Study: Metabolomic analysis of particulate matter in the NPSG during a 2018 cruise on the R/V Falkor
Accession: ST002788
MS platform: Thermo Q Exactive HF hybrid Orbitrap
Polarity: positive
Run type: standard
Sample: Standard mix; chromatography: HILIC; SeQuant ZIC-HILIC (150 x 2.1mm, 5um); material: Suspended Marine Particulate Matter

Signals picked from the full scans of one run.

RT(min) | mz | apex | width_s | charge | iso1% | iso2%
4.81 | 195.088 | 4.3e4 | 14 | - | - | -
4.82 | 222.149 | 7.2e4 | 226 | - | - | -
4.82 | 228.131 | 6.8e4 | 305 | - | - | -
4.82 | 157.122 | 5.0e4 | 6 | - | - | -
4.82 | 138.066 | 4.3e4 | 17 | - | - | -
4.84 | 264.181 | 6.7e4 | 130 | - | - | -
4.84 | 240.123 | 5.4e4 | 17 | - | - | -
4.84 | 259.154 | 4.6e4 | 5 | - | - | -
4.85 | 316.212 | 5.2e4 | 5 | - | - | -
4.85 | 267.122 | 4.7e4 | 32 | - | - | -
4.85 | 197.081 | 4.7e4 | 5 | - | - | -
4.85 | 286.165 | 4.2e4 | 11 | - | - | -
4.87 | 278.211 | 8.3e4 | 388 | - | - | -
4.87 | 308.207 | 4.8e4 | 11 | - | - | -
4.87 | 123.007 | 4.3e4 | 5 | - | - | -
4.88 | 105.074 | 5.5e4 | 69 | - | - | -
4.90 | 193.142 | 6.8e4 | 80 | - | - | -
4.90 | 228.160 | 5.1e4 | 28 | - | - | -
4.90 | 71.050 | 4.5e4 | 15 | - | - | -
4.91 | 313.000 | 5.9e4 | 29 | - | - | -
4.91 | 243.159 | 5.7e4 | 81 | - | - | -
4.91 | 124.004 | 5.5e4 | 22 | - | - | -
4.91 | 138.103 | 4.4e4 | 25 | - | - | -
4.93 | 392.288 | 5.9e4 | 14 | - | - | -
4.93 | 150.103 | 5.0e4 | 8 | - | - | -
4.94 | 125.091 | 5.7e4 | 7 | - | - | -
4.94 | 105.045 | 5.6e4 | 82 | - | - | -
4.96 | 138.099 | 5.4e4 | 42 | - | - | -
4.97 | 137.133 | 5.5e4 | 14 | - | - | -
4.97 | 338.181 | 4.6e4 | 8 | - | - | -
4.99 | 126.078 | 5.2e4 | 7 | - | - | -
4.99 | 205.122 | 4.9e4 | 21 | - | - | -
4.99 | 297.132 | 4.3e4 | 12 | - | - | -
4.99 | 288.144 | 4.3e4 | 12 | - | - | -
5.02 | 378.249 | 4.8e4 | 35 | - | - | -
5.05 | 107.050 | 9.3e4 | 54 | - | - | -
5.05 | 106.066 | 4.5e4 | 8 | - | - | -
5.05 | 237.185 | 4.4e4 | 30 | - | - | -
5.06 | 394.207 | 4.9e4 | 8 | - | - | -
5.06 | 140.107 | 4.3e4 | 11 | - | - | -
5.08 | 175.112 | 8.2e4 | 217 | - | - | -
5.08 | 408.259 | 5.9e4 | 16 | - | - | -
5.08 | 228.232 | 5.2e4 | 6 | - | - | -
5.08 | 227.092 | 4.6e4 | 17 | - | - | -
5.08 | 137.071 | 4.5e4 | 11 | - | - | -
5.09 | 221.117 | 7.0e4 | 97 | - | - | -
5.09 | 289.164 | 6.9e4 | 67 | - | - | -
5.09 | 229.082 | 6.6e4 | 12 | - | - | -
5.09 | 281.138 | 5.6e4 | 19 | - | - | -
5.09 | 268.041 | 5.6e4 | 15 | - | - | -
5.09 | 183.113 | 5.5e4 | 60 | - | - | -
5.09 | 434.238 | 5.3e4 | 48 | - | - | -
5.09 | 311.147 | 4.8e4 | 8 | - | - | -
5.09 | 212.136 | 4.7e4 | 16 | - | - | -
5.09 | 236.149 | 4.4e4 | 18 | - | - | -
5.09 | 138.066 | 4.3e4 | 13 | - | - | -
5.11 | 131.049 | 7.1e4 | 20 | - | - | -
5.11 | 158.118 | 6.1e4 | 15 | - | - | -
5.11 | 265.143 | 5.1e4 | 20 | - | - | -
5.11 | 90.055 | 5.0e4 | 38 | - | - | -
5.11 | 101.026 | 4.5e4 | 13 | - | - | -
5.11 | 101.079 | 4.5e4 | 9 | - | - | -
5.12 | 382.244 | 9.7e4 | 272 | - | - | -
5.12 | 167.154 | 5.7e4 | 42 | - | - | -
5.12 | 144.081 | 5.6e4 | 18 | - | - | -
5.12 | 218.103 | 5.2e4 | 23 | - | - | -
5.12 | 308.207 | 4.6e4 | 6 | - | - | -
5.12 | 226.144 | 4.5e4 | 12 | - | - | -
5.12 | 390.249 | 4.4e4 | 4 | - | - | -
5.12 | 150.103 | 4.2e4 | 8 | - | - | -
5.14 | 269.075 | 5.9e4 | 14 | - | - | -
5.14 | 343.174 | 4.2e4 | 5 | - | - | -
5.15 | 128.107 | 4.6e4 | 6 | - | - | -
5.17 | 199.181 | 7.4e4 | 308 | - | - | -
5.17 | 122.105 | 4.8e4 | 15 | - | - | -
5.23 | 234.185 | 4.7e4 | 12 | - | - | -
5.25 | 70.066 | 8.2e4 | 77 | - | - | -
5.25 | 126.091 | 5.2e4 | 34 | - | - | -
5.25 | 138.055 | 4.6e4 | 11 | - | - | -
5.25 | 362.181 | 4.4e4 | 9 | - | - | -
5.25 | 184.097 | 4.4e4 | 13 | - | - | -
5.26 | 354.212 | 5.6e4 | 22 | - | - | -
5.26 | 244.118 | 4.9e4 | 17 | - | - | -
5.26 | 105.066 | 4.8e4 | 12 | - | - | -
5.26 | 329.196 | 4.7e4 | 12 | - | - | -
5.26 | 259.154 | 4.1e4 | 7 | - | - | -
5.26 | 454.265 | 4.0e4 | 7 | - | - | -
5.28 | 237.112 | 6.7e4 | 77 | - | - | -
5.28 | 103.087 | 6.0e4 | 19 | - | - | -
5.28 | 106.066 | 5.4e4 | 34 | - | - | -
5.28 | 183.161 | 5.0e4 | 19 | - | - | -
5.28 | 137.107 | 4.6e4 | 12 | - | - | -
5.28 | 221.153 | 4.5e4 | 23 | - | - | -
5.28 | 240.123 | 4.1e4 | 6 | - | - | -
5.29 | 96.045 | 4.6e4 | 9 | - | - | -
5.29 | 97.040 | 4.5e4 | 7 | - | - | -
5.31 | 228.159 | 5.9e4 | 23 | - | - | -
5.31 | 157.122 | 5.3e4 | 11 | - | - | -
5.31 | 197.008 | 4.5e4 | 21 | - | - | -
5.34 | 283.116 | 4.8e4 | 22 | - | - | -
5.34 | 117.103 | 4.8e4 | 16 | - | - | -
5.35 | 96.056 | 4.8e4 | 11 | - | - | -
5.35 | 198.149 | 4.5e4 | 16 | - | - | -
5.35 | 228.232 | 4.2e4 | 6 | - | - | -
5.37 | 222.170 | 3.8e4 | 8 | - | - | -
5.38 | 299.185 | 5.5e4 | 53 | - | - | -
5.38 | 273.170 | 5.3e4 | 36 | - | - | -
5.38 | 313.996 | 4.7e4 | 25 | - | - | -
5.38 | 239.021 | 4.6e4 | 9 | - | - | -
5.38 | 381.231 | 4.0e4 | 6 | - | - | -
5.40 | 360.238 | 4.9e4 | 18 | - | - | -
5.40 | 274.129 | 4.0e4 | 7 | - | - | -
5.41 | 101.079 | 4.8e4 | 48 | - | - | -
5.41 | 286.165 | 4.7e4 | 9 | - | - | -
5.41 | 269.011 | 4.2e4 | 15 | - | - | -
5.43 | 135.067 | 5.8e4 | 115 | - | - | -
5.43 | 304.212 | 5.5e4 | 26 | - | - | -
5.43 | 343.174 | 4.2e4 | 8 | - | - | -
5.44 | 308.207 | 5.5e4 | 21 | - | - | -
5.46 | 335.189 | 5.3e4 | 47 | - | - | -
5.47 | 101.026 | 4.4e4 | 12 | - | - | -
5.47 | 137.071 | 4.2e4 | 16 | - | - | -
5.49 | 83.086 | 5.9e4 | 78 | - | - | -
5.49 | 357.098 | 5.0e4 | 6 | - | - | -
5.49 | 167.118 | 4.6e4 | 12 | - | - | -
5.49 | 128.107 | 4.6e4 | 9 | - | - | -
5.49 | 140.079 | 4.4e4 | 9 | - | - | -
5.49 | 96.045 | 4.3e4 | 10 | - | - | -
5.49 | 105.066 | 3.6e4 | 9 | - | - | -
5.50 | 141.054 | 5.7e4 | 6 | - | - | -
5.50 | 100.040 | 4.1e4 | 12 | - | - | -
5.50 | 105.954 | 4.1e4 | 10 | - | - | -
5.52 | 329.196 | 5.1e4 | 19 | - | - | -
5.52 | 123.007 | 4.9e4 | 11 | - | - | -
5.58 | 146.106 | 4.6e4 | 6 | - | - | -
5.60 | 110.105 | 5.6e4 | 30 | - | - | -
5.60 | 157.170 | 4.9e4 | 32 | - | - | -
5.60 | 448.254 | 4.8e4 | 14 | - | - | -
5.60 | 244.118 | 4.7e4 | 5 | - | - | -
5.60 | 193.134 | 4.5e4 | 22 | - | - | -
5.61 | 266.123 | 8.7e4 | 63 | - | - | -
5.61 | 404.228 | 6.8e4 | 38 | - | - | -
5.61 | 269.011 | 6.1e4 | 15 | - | - | -
5.61 | 392.288 | 6.0e4 | 47 | - | - | -
5.61 | 193.086 | 5.0e4 | 8 | - | - | -
5.61 | 189.113 | 4.6e4 | 37 | - | - | -
5.63 | 148.087 | 5.3e4 | 50 | - | - | -
5.63 | 221.154 | 5.0e4 | 16 | - | - | -
5.63 | 234.097 | 4.7e4 | 34 | - | - | -
5.63 | 378.249 | 4.5e4 | 13 | - | - | -
5.63 | 219.989 | 4.5e4 | 20 | - | - | -
5.64 | 126.091 | 4.7e4 | 20 | - | - | -
5.66 | 227.091 | 5.7e4 | 32 | - | - | -
5.66 | 137.133 | 5.4e4 | 49 | - | - | -
5.66 | 153.102 | 5.4e4 | 34 | - | - | -
5.66 | 218.103 | 5.1e4 | 30 | - | - | -
5.66 | 235.132 | 4.8e4 | 6 | - | - | -
5.66 | 281.175 | 4.8e4 | 17 | - | - | -
5.66 | 157.122 | 4.5e4 | 10 | - | - | -
5.66 | 64.016 | 4.3e4 | 6 | - | - | -
5.67 | 225.149 | 8.3e4 | 293 | - | - | -
5.67 | 340.348 | 5.9e4 | 25 | - | - | -
5.67 | 213.160 | 5.3e4 | 63 | - | - | -
5.67 | 126.078 | 5.2e4 | 30 | - | - | -
5.67 | 271.190 | 5.1e4 | 28 | - | - | -
5.67 | 122.105 | 5.0e4 | 45 | - | - | -
5.67 | 259.154 | 4.5e4 | 11 | - | - | -
5.67 | 71.050 | 4.2e4 | 13 | - | - | -
5.67 | 195.088 | 4.1e4 | 13 | - | - | -
5.69 | 337.205 | 5.9e4 | 27 | - | - | -
5.69 | 240.123 | 4.9e4 | 5 | - | - | -
5.70 | 422.238 | 6.4e4 | 103 | - | - | -
5.70 | 172.133 | 6.4e4 | 162 | - | - | -
5.70 | 265.143 | 5.0e4 | 15 | - | - | -
5.72 | 243.159 | 5.3e4 | 15 | - | - | -
5.72 | 200.122 | 4.8e4 | 14 | - | - | -
5.75 | 103.087 | 6.3e4 | 13 | - | - | -
5.75 | 273.170 | 4.8e4 | 17 | - | - | -
5.78 | 286.165 | 5.4e4 | 15 | - | - | -
5.78 | 167.154 | 4.9e4 | 6 | - | - | -
5.78 | 116.118 | 4.5e4 | 5 | - | - | -
5.79 | 408.259 | 5.1e4 | 19 | - | - | -
5.79 | 76.041 | 4.8e4 | 6 | - | - | -
5.81 | 90.055 | 5.2e4 | 12 | - | - | -
5.81 | 316.212 | 4.7e4 | 14 | - | - | -
5.82 | 105.074 | 6.1e4 | 35 | - | - | -
5.84 | 77.073 | 8.0e4 | 15 | - | - | -
5.84 | 221.154 | 5.2e4 | 22 | - | - | -
5.84 | 354.212 | 5.1e4 | 10 | - | - | -
5.84 | 267.122 | 4.4e4 | 18 | - | - | -
5.84 | 126.078 | 4.4e4 | 5 | - | - | -
5.84 | 157.170 | 4.3e4 | 5 | - | - | -
5.85 | 429.004 | 5.0e4 | 13 | - | - | -
5.85 | 198.113 | 4.1e4 | 10 | - | - | -
5.87 | 96.045 | 4.2e4 | 7 | - | - | -
5.88 | 385.130 | 8.5e4 | 12 | - | - | -
5.88 | 448.254 | 5.7e4 | 11 | - | - | -
5.88 | 232.191 | 5.3e4 | 16 | - | - | -
5.88 | 103.087 | 4.5e4 | 13 | - | - | -
5.88 | 310.061 | 4.3e4 | 6 | - | - | -
5.90 | 108.081 | 5.4e4 | 21 | - | - | -
5.90 | 228.159 | 5.4e4 | 28 | - | - | -
5.90 | 153.102 | 5.0e4 | 25 | - | - | -
5.90 | 193.134 | 4.4e4 | 9 | - | - | -
5.91 | 390.248 | 6.0e4 | 20 | - | - | -
5.91 | 164.107 | 5.5e4 | 35 | - | - | -
5.91 | 384.109 | 5.1e4 | 12 | - | - | -
5.91 | 138.103 | 4.6e4 | 10 | - | - | -
5.93 | 154.123 | 5.8e4 | 33 | - | - | -
5.93 | 158.015 | 4.9e4 | 5 | - | - | -
5.93 | 138.055 | 4.2e4 | 5 | - | - | -
5.95 | 64.016 | 4.8e4 | 11 | - | - | -
5.96 | 335.189 | 6.5e4 | 18 | - | - | -
5.96 | 378.249 | 4.9e4 | 20 | - | - | -
5.98 | 243.207 | 6.0e4 | 28 | - | - | -
5.98 | 243.159 | 4.7e4 | 12 | - | - | -
5.99 | 142.054 | 5.8e4 | 53 | - | - | -
6.01 | 281.175 | 5.8e4 | 9 | - | - | -
6.01 | 234.056 | 5.2e4 | 9 | - | - | -
6.01 | 338.181 | 5.0e4 | 22 | - | - | -
6.01 | 184.097 | 4.6e4 | 9 | - | - | -
6.01 | 193.086 | 4.1e4 | 10 | - | - | -
6.02 | 317.159 | 7.0e4 | 161 | - | - | -
6.02 | 141.054 | 6.6e4 | 10 | - | - | -
6.02 | 110.105 | 5.3e4 | 28 | - | - | -
6.02 | 232.191 | 5.3e4 | 17 | - | - | -
6.04 | 246.134 | 9.6e4 | 296 | - | - | -
6.04 | 87.100 | 7.0e4 | 22 | - | - | -
6.04 | 329.196 | 4.0e4 | 6 | - | - | -
6.07 | 235.090 | 6.8e4 | 19 | - | - | -
6.07 | 277.151 | 4.8e4 | 7 | - | - | -
6.07 | 354.212 | 4.5e4 | 6 | - | - | -
6.08 | 138.100 | 5.8e4 | 5 | - | - | -
6.10 | 216.123 | 6.1e4 | 161 | - | - | -
6.10 | 227.091 | 5.8e4 | 17 | - | - | -
6.10 | 140.079 | 5.0e4 | 14 | - | - | -
6.10 | 214.108 | 5.0e4 | 6 | - | - | -
6.10 | 408.259 | 4.5e4 | 13 | - | - | -
6.11 | 167.154 | 4.9e4 | 7 | - | - | -
6.11 | 197.081 | 4.3e4 | 7 | - | - | -
6.13 | 137.133 | 4.9e4 | 6 | - | - | -
6.13 | 212.074 | 4.4e4 | 8 | - | - | -
6.14 | 304.212 | 6.1e4 | 27 | - | - | -
6.14 | 271.190 | 5.8e4 | 13 | - | - | -
6.14 | 424.254 | 5.2e4 | 61 | - | - | -
6.19 | 151.098 | 6.6e4 | 95 | - | - | -
6.19 | 187.144 | 6.4e4 | 76 | - | - | -
6.19 | 273.170 | 5.7e4 | 16 | - | - | -
6.20 | 128.082 | 7.7e4 | 121 | - | - | -
6.20 | 96.045 | 6.3e4 | 15 | - | - | -
6.20 | 125.090 | 5.9e4 | 7 | - | - | -
6.22 | 159.117 | 4.6e4 | 13 | - | - | -
6.22 | 97.040 | 4.5e4 | 6 | - | - | -
6.23 | 107.049 | 5.4e4 | 38 | - | - | -
6.23 | 244.191 | 5.0e4 | 21 | - | - | -
6.23 | 114.055 | 4.9e4 | 10 | - | - | -
6.25 | 100.040 | 5.3e4 | 22 | - | - | -
6.25 | 299.185 | 5.3e4 | 9 | - | - | -
6.25 | 126.091 | 5.2e4 | 9 | - | - | -
6.26 | 327.180 | 6.4e4 | 106 | - | - | -
6.26 | 329.196 | 5.4e4 | 12 | - | - | -
6.26 | 234.185 | 4.7e4 | 10 | - | - | -
6.28 | 203.970 | 9.7e4 | 4 | - | - | -
6.28 | 240.123 | 5.8e4 | 4 | - | - | -
6.28 | 225.123 | 5.6e4 | 44 | - | - | -
6.28 | 96.056 | 5.0e4 | 13 | - | - | -
6.29 | 392.288 | 8.5e4 | 73 | - | - | -
6.29 | 396.223 | 7.7e4 | 134 | - | - | -
6.29 | 224.128 | 7.2e4 | 120 | - | - | -
6.29 | 289.164 | 6.6e4 | 49 | - | - | -
6.29 | 336.165 | 5.6e4 | 13 | - | - | -
6.29 | 157.170 | 5.5e4 | 9 | - | - | -
6.29 | 352.233 | 5.1e4 | 29 | - | - | -
6.29 | 214.107 | 5.1e4 | 7 | - | - | -
6.29 | 138.099 | 4.5e4 | 7 | - | - | -
6.31 | 292.139 | 7.9e4 | 181 | - | - | -
6.31 | 304.212 | 6.5e4 | 23 | - | - | -
6.31 | 105.954 | 6.4e4 | 8 | - | - | -
6.31 | 337.205 | 6.2e4 | 20 | - | - | -
6.31 | 346.186 | 5.8e4 | 52 | - | - | -
6.31 | 227.290 | 5.6e4 | 8 | - | - | -
6.31 | 381.230 | 5.3e4 | 10 | - | - | -
6.34 | 183.113 | 6.5e4 | 18 | - | - | -
6.34 | 198.149 | 6.3e4 | 53 | - | - | -
6.34 | 434.239 | 5.6e4 | 61 | - | - | -
6.35 | 360.201 | 9.4e4 | 401 | - | - | -
6.35 | 318.155 | 7.8e4 | 224 | - | - | -
6.35 | 203.092 | 6.6e4 | 343 | - | - | -
6.35 | 237.112 | 6.2e4 | 40 | - | - | -
6.35 | 140.107 | 6.0e4 | 8 | - | - | -
6.35 | 330.191 | 5.8e4 | 10 | - | - | -
6.35 | 344.206 | 5.2e4 | 6 | - | - | -
6.37 | 203.372 | 7.0e4 | 19 | - | - | -
6.37 | 106.065 | 6.7e4 | 27 | - | - | -
6.37 | 360.238 | 6.2e4 | 35 | - | - | -
6.37 | 142.123 | 5.5e4 | 103 | - | - | -
6.37 | 262.129 | 4.8e4 | 13 | - | - | -
6.37 | 105.045 | 4.5e4 | 9 | - | - | -
6.38 | 324.077 | 7.3e4 | 130 | - | - | -
6.38 | 142.086 | 6.6e4 | 309 | - | - | -
6.38 | 193.142 | 6.3e4 | 178 | - | - | -
6.38 | 243.207 | 6.2e4 | 7 | - | - | -
6.38 | 243.159 | 5.8e4 | 6 | - | - | -
6.38 | 154.123 | 5.6e4 | 7 | - | - | -
6.38 | 153.066 | 4.8e4 | 7 | - | - | -
6.40 | 177.091 | 8.7e4 | 214 | - | - | -
6.40 | 396.037 | 8.3e4 | 207 | - | - | -
6.40 | 422.238 | 6.6e4 | 53 | - | - | -
6.40 | 294.191 | 5.8e4 | 99 | - | - | -
6.40 | 325.201 | 5.7e4 | 24 | - | - | -
6.40 | 340.196 | 5.4e4 | 19 | - | - | -
6.40 | 193.134 | 5.3e4 | 17 | - | - | -
6.40 | 448.254 | 5.1e4 | 25 | - | - | -
6.41 | 287.149 | 8.2e4 | 265 | - | - | -
6.41 | 232.119 | 7.4e4 | 234 | - | - | -
6.41 | 272.149 | 6.9e4 | 48 | - | - | -
6.41 | 404.228 | 6.4e4 | 6 | - | - | -
6.41 | 338.181 | 6.3e4 | 16 | - | - | -
6.41 | 218.103 | 6.1e4 | 82 | - | - | -
6.41 | 198.113 | 6.1e4 | 10 | - | - | -
6.41 | 408.259 | 5.6e4 | 11 | - | - | -
6.41 | 137.133 | 5.5e4 | 18 | - | - | -
6.41 | 195.088 | 5.0e4 | 15 | - | - | -
6.43 | 88.040 | 9.4e4 | 20 | - | - | -
6.43 | 227.288 | 6.1e4 | 8 | - | - | -
6.44 | 191.107 | 7.8e4 | 270 | - | - | -
6.44 | 167.154 | 4.5e4 | 9 | - | - | -
6.46 | 64.016 | 8.4e4 | 8 | - | - | -
6.46 | 128.082 | 8.3e4 | 37 | - | - | -
6.46 | 100.040 | 8.0e4 | 56 | - | - | -
6.46 | 259.118 | 7.8e4 | 289 | - | - | -
6.46 | 143.107 | 7.5e4 | 64 | - | - | -
6.46 | 214.144 | 7.3e4 | 49 | - | - | -
6.46 | 96.089 | 6.7e4 | 17 | - | - | -
6.46 | 105.066 | 6.7e4 | 71 | - | - | -
6.46 | 225.123 | 6.3e4 | 5 | - | - | -
6.46 | 212.136 | 5.4e4 | 16 | - | - | -
6.46 | 83.086 | 5.3e4 | 20 | - | - | -
6.46 | 223.986 | 4.7e4 | 7 | - | - | -
6.47 | 236.149 | 7.0e4 | 8 | - | - | -
6.47 | 203.969 | 6.8e4 | 8 | - | - | -
6.47 | 235.090 | 5.6e4 | 10 | - | - | -
6.49 | 220.118 | 8.2e4 | 448 | - | - | -
6.49 | 85.065 | 6.6e4 | 211 | - | - | -
6.49 | 147.080 | 6.1e4 | 54 | - | - | -
6.49 | 308.207 | 5.5e4 | 13 | - | - | -
6.49 | 108.081 | 5.2e4 | 8 | - | - | -
6.49 | 188.092 | 5.1e4 | 26 | - | - | -
6.49 | 346.186 | 4.9e4 | 16 | - | - | -
6.50 | 315.301 | 6.5e4 | 98 | - | - | -
6.50 | 187.144 | 6.5e4 | 122 | - | - | -
6.50 | 406.207 | 6.4e4 | 9 | - | - | -
6.50 | 162.984 | 6.2e4 | 159 | - | - | -
6.50 | 299.185 | 5.1e4 | 11 | - | - | -
6.50 | 424.254 | 5.1e4 | 12 | - | - | -
6.52 | 290.269 | 5.7e4 | 26 | - | - | -
6.52 | 114.055 | 5.5e4 | 16 | - | - | -
6.52 | 277.151 | 5.3e4 | 11 | - | - | -
6.52 | 450.270 | 5.2e4 | 17 | - | - | -
6.53 | 227.091 | 7.4e4 | 62 | - | - | -
6.53 | 222.072 | 5.9e4 | 6 | - | - | -
6.53 | 151.098 | 5.4e4 | 5 | - | - | -
6.53 | 163.098 | 5.4e4 | 10 | - | - | -
6.55 | 69.071 | 9.4e4 | 18 | - | - | -
6.55 | 337.205 | 6.6e4 | 11 | - | - | -
6.55 | 244.118 | 6.2e4 | 22 | - | - | -
6.55 | 119.016 | 5.0e4 | 6 | - | - | -
6.55 | 316.212 | 4.8e4 | 7 | - | - | -
6.56 | 346.222 | 9.0e4 | 411 | - | - | -
6.56 | 264.181 | 4.9e4 | 32 | - | - | -
6.58 | 396.037 | 7.6e4 | 101 | - | - | -
6.58 | 196.097 | 6.6e4 | 269 | - | - | -
6.58 | 167.093 | 6.4e4 | 113 | - | - | -
6.58 | 178.083 | 6.1e4 | 9 | - | - | -
6.58 | 226.107 | 5.9e4 | 5 | - | - | -
6.58 | 438.270 | 5.9e4 | 18 | - | - | -
6.58 | 72.045 | 5.5e4 | 11 | - | - | -
6.58 | 135.067 | 5.2e4 | 5 | - | - | -
6.58 | 140.107 | 5.1e4 | 14 | - | - | -
6.58 | 71.050 | 4.7e4 | 8 | - | - | -
6.58 | 226.022 | 4.3e4 | 9 | - | - | -
6.61 | 147.984 | 7.2e4 | 187 | - | - | -
6.61 | 149.133 | 6.7e4 | 68 | - | - | -
6.61 | 279.159 | 6.5e4 | 46 | - | - | -
6.61 | 106.065 | 5.8e4 | 4 | - | - | -
6.61 | 138.066 | 5.2e4 | 9 | - | - | -
6.61 | 164.107 | 5.0e4 | 8 | - | - | -
6.62 | 273.169 | 5.8e4 | 11 | - | - | -
6.62 | 150.027 | 4.8e4 | 16 | - | - | -
6.62 | 112.040 | 4.6e4 | 5 | - | - | -
6.65 | 136.087 | 5.6e4 | 51 | - | - | -
6.65 | 192.102 | 4.8e4 | 12 | - | - | -
6.65 | 257.102 | 4.1e4 | 8 | - | - | -
6.67 | 244.118 | 5.9e4 | 15 | - | - | -
6.67 | 175.112 | 5.7e4 | 46 | - | - | -
6.67 | 251.164 | 5.5e4 | 24 | - | - | -
6.67 | 243.159 | 4.4e4 | 9 | - | - | -
6.68 | 324.077 | 5.5e4 | 8 | - | - | -
6.68 | 158.081 | 5.1e4 | 20 | - | - | -
6.68 | 357.191 | 4.9e4 | 15 | - | - | -
